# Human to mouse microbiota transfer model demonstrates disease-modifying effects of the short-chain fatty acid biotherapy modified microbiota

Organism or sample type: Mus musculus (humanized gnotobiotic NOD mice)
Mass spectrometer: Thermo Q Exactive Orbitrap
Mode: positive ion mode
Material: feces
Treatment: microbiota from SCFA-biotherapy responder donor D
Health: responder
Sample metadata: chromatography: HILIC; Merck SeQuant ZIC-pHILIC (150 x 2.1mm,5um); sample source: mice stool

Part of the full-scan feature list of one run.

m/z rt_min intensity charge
565.156 10.33 5.3e6 -
255.146 10.38 5.8e6 -
144.102 10.40 2.0e7 1
167.599 10.40 5.8e6 2
86.096 10.41 1.7e7 -
287.124 10.41 8.9e6 1
305.117 10.41 5.4e6 -
319.139 10.43 5.5e6 -
299.124 10.43 5.3e6 1
140.071 10.44 1.3e7 1
160.074 10.46 1.0e7 -
272.113 10.47 8.4e6 -
204.123 10.49 1.4e7 1
467.251 10.50 9.1e6 1
132.102 10.52 5.5e8 1
315.167 10.52 4.7e7 1
86.097 10.52 3.5e7 1
139.119 10.52 2.0e7 -
204.050 10.52 5.2e6 -
254.114 10.53 1.7e7 -
204.072 10.53 7.0e6 -
366.166 10.55 8.0e6 -
204.107 10.55 7.3e6 -
456.208 10.55 6.9e6 1
342.198 10.55 6.1e6 -
335.182 10.56 1.5e8 1
168.066 10.56 9.9e6 1
130.050 10.56 8.4e6 -
204.087 10.58 1.0e9 1
226.069 10.58 1.5e8 1
186.077 10.58 9.9e7 1
429.148 10.58 1.9e7 1
342.140 10.58 1.7e7 1
192.139 10.58 8.7e6 -
228.051 10.59 6.5e6 1
204.080 10.61 1.7e7 -
194.085 10.62 1.1e7 1
213.078 10.62 6.6e6 -
420.162 10.64 1.8e7 -
141.066 10.64 7.6e6 -
